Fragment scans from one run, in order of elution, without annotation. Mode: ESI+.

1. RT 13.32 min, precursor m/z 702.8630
ABUNDANT [25-100%]: 226.9512 / 158.9639 / 90.9770
LOW ABUNDANCE [0-5%]: 362.9261 / 227.9550 / 89.0601

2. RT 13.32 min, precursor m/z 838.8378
ABUNDANT [25-100%]: 226.9513 / 158.9640 / 90.9771
LESS ABUNDANT [5-25%]: 430.9137 / 362.9261
LOW ABUNDANCE [0-5%]: 294.9389 / 227.9548 / 74.0970

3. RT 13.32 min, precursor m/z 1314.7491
ABUNDANT [25-100%]: 430.9133 / 362.9260 / 226.9513 / 158.9639
LESS ABUNDANT [5-25%]: 566.8862 / 498.9001 / 294.9389 / 90.9771

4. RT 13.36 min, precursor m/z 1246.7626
ABUNDANT [25-100%]: 430.9136 / 362.9261 / 226.9512 / 158.9640
LESS ABUNDANT [5-25%]: 566.8877 / 498.9012 / 90.9771
LOW ABUNDANCE [0-5%]: 294.9380 / 227.9543

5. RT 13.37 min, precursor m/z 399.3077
ABUNDANT [25-100%]: 399.3083 / 129.9876 / 90.9771 / 62.9824
LESS ABUNDANT [5-25%]: 197.9743 / 158.9643 / 85.9982 / 74.0972
LOW ABUNDANCE [0-5%]: 73.0287

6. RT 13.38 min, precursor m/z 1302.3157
ABUNDANT [25-100%]: 1302.3160
LESS ABUNDANT [5-25%]: 285.0110 / 226.9513 / 158.9643 / 90.9772
LOW ABUNDANCE [0-5%]: 361.0253 / 359.0261 / 358.0659 / 357.0681 / 356.0718 / 355.0714 / 301.0595 / 299.0632 / 288.0063 / 287.0077 / 265.9624 / 225.0418 / 216.9234 / 167.0549 / 149.0446 / 145.0307 / 144.9193

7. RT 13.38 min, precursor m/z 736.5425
ABUNDANT [25-100%]: 74.0970
LESS ABUNDANT [5-25%]: 663.4529 / 607.3904 / 552.3312 / 551.3282 / 495.2657 / 90.9771 / 57.0705
LOW ABUNDANCE [0-5%]: 664.4523 / 608.3901 / 496.2659 / 439.1998 / 226.9513 / 158.9633 / 75.1002

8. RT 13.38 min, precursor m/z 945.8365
ABUNDANT [25-100%]: 265.9621 / 226.9510 / 158.9639 / 129.9875 / 90.9770 / 74.0970
LESS ABUNDANT [5-25%]: 401.9356 / 362.9261 / 333.9501 / 266.9653 / 197.9745
LOW ABUNDANCE [0-5%]: 469.9212 / 450.7191 / 347.9521 / 294.9365 / 284.0666 / 227.9550 / 109.1014 / 107.0852 / 105.0696 / 95.0857 / 81.0704

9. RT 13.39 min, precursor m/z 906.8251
ABUNDANT [25-100%]: 226.9512 / 158.9640 / 90.9771
LESS ABUNDANT [5-25%]: 430.9125 / 362.9260 / 74.0970
LOW ABUNDANCE [0-5%]: 294.9388 / 227.9551

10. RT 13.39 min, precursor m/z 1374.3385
ABUNDANT [25-100%]: 1374.3379
LESS ABUNDANT [5-25%]: 226.9509
LOW ABUNDANCE [0-5%]: 362.9261 / 361.0267 / 359.0284 / 357.0676 / 356.0719 / 355.0710 / 301.0599 / 300.0642 / 299.0620 / 287.0067 / 286.0097 / 285.0082 / 265.9617 / 225.0416 / 217.8953 / 167.0555 / 158.9644 / 153.0324 / 152.9206 / 152.8099

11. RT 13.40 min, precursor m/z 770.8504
ABUNDANT [25-100%]: 226.9512 / 158.9640 / 90.9770
LESS ABUNDANT [5-25%]: 362.9254
LOW ABUNDANCE [0-5%]: 294.9382 / 227.9547

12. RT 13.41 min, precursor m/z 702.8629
ABUNDANT [25-100%]: 226.9513 / 158.9640 / 90.9771
LESS ABUNDANT [5-25%]: 362.9265
LOW ABUNDANCE [0-5%]: 227.9546

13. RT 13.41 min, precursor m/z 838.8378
ABUNDANT [25-100%]: 226.9512 / 158.9639 / 90.9770
LESS ABUNDANT [5-25%]: 430.9137 / 362.9258 / 294.9384
LOW ABUNDANCE [0-5%]: 227.9543 / 74.0970

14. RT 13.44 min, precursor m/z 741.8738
ABUNDANT [25-100%]: 265.9620 / 226.9511 / 158.9641 / 129.9877 / 90.9771 / 74.0970
LESS ABUNDANT [5-25%]: 303.3258 / 197.9747 / 62.9826 / 57.0706
LOW ABUNDANCE [0-5%]: 359.2995 / 303.3620 / 266.9650 / 103.0553 / 89.0601 / 85.9980

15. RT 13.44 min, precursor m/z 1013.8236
ABUNDANT [25-100%]: 265.9624 / 226.9512 / 158.9642 / 129.9875 / 90.9770 / 74.0970
LESS ABUNDANT [5-25%]: 469.9196 / 430.9110 / 401.9376 / 362.9248 / 197.9746
LOW ABUNDANCE [0-5%]: 673.1517 / 294.9381 / 223.8297 / 223.8085 / 144.8694 / 135.1177 / 121.1010 / 119.0847 / 95.0856 / 81.0699

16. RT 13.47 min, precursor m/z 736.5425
ABUNDANT [25-100%]: 551.3279 / 74.0970
LESS ABUNDANT [5-25%]: 664.4540 / 663.4531 / 608.3934 / 607.3891 / 552.3313 / 495.2652 / 439.2039 / 57.0705
LOW ABUNDANCE [0-5%]: 496.2674 / 345.1612 / 226.9519 / 90.9769 / 75.1003

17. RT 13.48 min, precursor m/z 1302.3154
ABUNDANT [25-100%]: 1302.3165
LESS ABUNDANT [5-25%]: 226.9514 / 158.9641 / 90.9771
LOW ABUNDANCE [0-5%]: 1287.3015 / 430.9126 / 420.8842 / 362.9283 / 361.0265 / 360.0283 / 357.0679 / 355.0711 / 301.0583 / 299.0628 / 287.0067 / 285.0094 / 265.9618 / 225.0429 / 191.1797 / 167.0562 / 145.0303 / 144.9193

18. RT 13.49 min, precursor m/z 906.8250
ABUNDANT [25-100%]: 226.9512 / 158.9639 / 90.9770
LESS ABUNDANT [5-25%]: 430.9135 / 362.9258 / 294.9382 / 74.0969
LOW ABUNDANCE [0-5%]: 227.9547

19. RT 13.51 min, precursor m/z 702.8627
ABUNDANT [25-100%]: 226.9513 / 158.9640 / 90.9771
LOW ABUNDANCE [0-5%]: 362.9260 / 227.9544 / 89.0600

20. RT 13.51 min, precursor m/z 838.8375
ABUNDANT [25-100%]: 226.9512 / 158.9639 / 90.9771
LESS ABUNDANT [5-25%]: 430.9128 / 362.9258
LOW ABUNDANCE [0-5%]: 294.9383 / 227.9545 / 217.8390 / 74.0970

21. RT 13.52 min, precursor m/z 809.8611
ABUNDANT [25-100%]: 265.9625 / 226.9513 / 158.9639 / 129.9876 / 90.9771 / 74.0970
LESS ABUNDANT [5-25%]: 401.9337 / 362.9246 / 303.3280 / 266.9639 / 217.0180 / 216.9924 / 197.9749 / 62.9822 / 57.0706
LOW ABUNDANCE [0-5%]: 227.9546 / 191.1777 / 109.1013 / 95.0856 / 85.9980 / 75.1003 / 71.0861

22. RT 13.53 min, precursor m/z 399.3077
ABUNDANT [25-100%]: 399.3091 / 129.9876 / 90.9771
LESS ABUNDANT [5-25%]: 197.9751 / 158.9643 / 85.9983 / 74.0971 / 62.9823
LOW ABUNDANCE [0-5%]: 265.9637

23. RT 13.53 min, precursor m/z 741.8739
ABUNDANT [25-100%]: 265.9621 / 226.9512 / 158.9638 / 129.9876 / 90.9771
LESS ABUNDANT [5-25%]: 303.3247 / 266.9655 / 197.9747 / 74.0970 / 62.9824
LOW ABUNDANCE [0-5%]: 401.9352 / 333.9469 / 226.9769 / 198.9558 / 95.0858 / 81.0700 / 64.9780 / 57.0707

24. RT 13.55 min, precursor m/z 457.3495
ABUNDANT [25-100%]: 457.3512
LESS ABUNDANT [5-25%]: 184.8884 / 129.9878 / 90.9771 / 74.0969
LOW ABUNDANCE [0-5%]: 388.3631 / 303.3326 / 252.8775 / 197.9754 / 185.8887 / 159.8638 / 102.1375 / 80.9484 / 64.9780 / 62.9823 / 57.0706

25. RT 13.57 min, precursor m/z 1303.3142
ABUNDANT [25-100%]: 1303.3130 / 226.9513 / 216.9224 / 158.9639 / 90.9770
LESS ABUNDANT [5-25%]: 624.8453 / 556.8606 / 488.8704 / 430.9141 / 420.8845 / 362.9263 / 352.8956
LOW ABUNDANCE [0-5%]: 498.9041 / 303.3460 / 265.9632 / 226.9775 / 218.9207 / 144.9193

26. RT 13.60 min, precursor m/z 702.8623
ABUNDANT [25-100%]: 226.9514 / 158.9640 / 90.9771
LESS ABUNDANT [5-25%]: 303.3462 / 288.9218 / 187.2298 / 82.9452 / 80.9481
LOW ABUNDANCE [0-5%]: 623.3704 / 565.8580 / 263.8492 / 235.7564 / 220.9343 / 85.0048

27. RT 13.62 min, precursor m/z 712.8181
ABUNDANT [25-100%]: 158.9640 / 90.9771
LESS ABUNDANT [5-25%]: 303.3220 / 226.9518 / 220.9349 / 82.9454 / 80.9483
LOW ABUNDANCE [0-5%]: 306.8952 / 304.8922 / 303.3582 / 86.0969

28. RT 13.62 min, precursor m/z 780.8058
ABUNDANT [25-100%]: 226.9515 / 158.9647 / 90.9771
LESS ABUNDANT [5-25%]: 175.0117 / 144.1904 / 80.9483
LOW ABUNDANCE [0-5%]: 443.2759

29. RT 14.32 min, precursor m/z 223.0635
ABUNDANT [25-100%]: 200.9724 / 196.9325 / 196.9034 / 178.9711 / 177.9566 / 159.9455 / 155.9747
LESS ABUNDANT [5-25%]: 223.0622 / 209.0105 / 207.0329 / 201.9721 / 199.9975 / 195.9085 / 184.9698 / 178.9545 / 156.9821 / 137.9642 / 116.9650 / 102.9482 / 90.9772 / 55.9349

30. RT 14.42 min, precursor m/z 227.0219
ABUNDANT [25-100%]: 227.0191 / 218.8107 / 131.9751 / 113.9642 / 94.9437 / 86.0968 / 83.0861 / 69.0705 / 57.0705 / 57.0341 / 55.0551

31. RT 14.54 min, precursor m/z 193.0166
ABUNDANT [25-100%]: 188.9237 / 170.9136 / 167.0549 / 149.0955 / 149.0590 / 147.1166 / 137.0958 / 135.1169 / 135.0803 / 135.0439 / 123.0801 / 121.1007 / 119.0852 / 109.1011 / 109.0647 / 107.0854 / 105.0699 / 95.0854 / 95.0495 / 93.0700 / 81.0702 / 79.0544

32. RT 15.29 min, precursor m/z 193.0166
ABUNDANT [25-100%]: 167.0557 / 149.0964 / 149.0587 / 137.0954 / 137.0592 / 135.1167 / 135.0806 / 133.1011 / 121.1011 / 119.0856 / 109.1014 / 109.0650 / 107.0854 / 105.0699 / 104.0705 / 95.0857 / 93.0700 / 83.0496 / 81.0701 / 69.0703 / 67.0547 / 57.0704

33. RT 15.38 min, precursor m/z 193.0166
ABUNDANT [25-100%]: 169.0340 / 167.0546 / 151.0750 / 149.0955 / 149.0596 / 149.0448 / 147.1172 / 135.1166 / 135.0801 / 133.1009 / 121.1006 / 119.0856 / 109.1011 / 109.0650 / 107.0854 / 104.0704 / 95.0855 / 93.0700 / 83.0495 / 81.0703 / 69.0706 / 67.0544

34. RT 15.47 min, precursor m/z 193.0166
ABUNDANT [25-100%]: 175.1481 / 167.0548 / 151.0759 / 149.0962 / 149.0598 / 149.0455 / 147.1171 / 137.0965 / 137.0591 / 135.1167 / 135.0797 / 123.0800 / 121.1016 / 119.0855 / 109.1014 / 109.0650 / 107.0856 / 104.0710 / 95.0856 / 93.0705 / 81.0703 / 73.0475

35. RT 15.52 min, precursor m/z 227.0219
ABUNDANT [25-100%]: 97.1015 / 83.0860 / 71.0861 / 69.0704 / 57.0705 / 55.0549

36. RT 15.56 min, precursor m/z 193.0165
ABUNDANT [25-100%]: 193.0164 / 175.1460 / 169.0339 / 167.0547 / 151.1118 / 149.0952 / 149.0580 / 149.0444 / 147.0806 / 135.1167 / 133.1007 / 123.0802 / 119.0849 / 109.0647 / 107.0854 / 104.0706 / 95.0856 / 93.0703 / 89.0598 / 79.0545 / 73.0471 / 57.0702

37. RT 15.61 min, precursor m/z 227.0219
ABUNDANT [25-100%]: 119.0854 / 97.1012 / 95.0864 / 86.0967 / 83.0859 / 79.0448 / 71.0857 / 69.0705 / 63.0217 / 57.0705 / 55.0548

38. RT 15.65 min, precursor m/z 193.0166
ABUNDANT [25-100%]: 177.1270 / 167.0554 / 149.0963 / 149.0594 / 137.0959 / 135.1165 / 135.0799 / 133.1006 / 123.0810 / 121.1007 / 119.0853 / 109.1015 / 107.0854 / 95.0859 / 93.0702 / 83.0859 / 83.0494 / 81.0704 / 73.0475 / 69.0703 / 57.0706

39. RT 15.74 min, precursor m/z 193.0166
ABUNDANT [25-100%]: 193.0166 / 167.0549 / 149.0600 / 149.0452 / 147.1167 / 147.0797 / 137.0960 / 135.0805 / 133.1006 / 123.0799 / 121.1011 / 121.0647 / 119.0859 / 107.0858 / 107.0500 / 104.0709 / 95.0857 / 93.0701 / 81.0701 / 79.0546 / 73.0473 / 57.0705

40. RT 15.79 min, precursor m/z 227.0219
ABUNDANT [25-100%]: 201.1634 / 165.8906 / 153.8438 / 145.1010 / 109.1016 / 97.1017 / 95.0860 / 92.9786 / 83.0860 / 71.0864 / 69.0705 / 57.0706 / 55.0550

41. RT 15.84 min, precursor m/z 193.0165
ABUNDANT [25-100%]: 167.0554 / 151.0255 / 149.0961 / 149.0451 / 147.1166 / 135.1163 / 135.0806 / 133.1008 / 121.1016 / 119.0858 / 109.1015 / 107.0859 / 105.0700 / 104.0714 / 95.0859 / 93.0701 / 81.0705 / 79.0546 / 73.0473 / 67.0549 / 57.0705 / 56.0500

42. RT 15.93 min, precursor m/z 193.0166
ABUNDANT [25-100%]: 169.0347 / 167.0555 / 149.0452 / 147.1164 / 137.0961 / 135.1168 / 135.0810 / 131.0847 / 121.1013 / 109.1012 / 109.0651 / 107.0856 / 104.0707 / 95.0860 / 95.0490 / 93.0701 / 83.0495 / 81.0705 / 73.0472 / 67.0545 / 57.0706 / 56.0500

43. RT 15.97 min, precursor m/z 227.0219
ABUNDANT [25-100%]: 135.1174 / 97.1016 / 83.0856 / 81.0702 / 71.0862 / 69.9724 / 69.0704 / 67.0552 / 57.0704 / 57.0342 / 55.0550

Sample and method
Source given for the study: environmental samples
Instrument: Q Exactive HF
Preparation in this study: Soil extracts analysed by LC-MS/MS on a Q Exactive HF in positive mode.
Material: forest soil
Method: positive mode LC-MS/MS, Q Exactive HF
Setting: forest
Study: Tuebingen Forest Soil Meta-Metabolome
Tags: Soil, Meta-Metabolome
Accession: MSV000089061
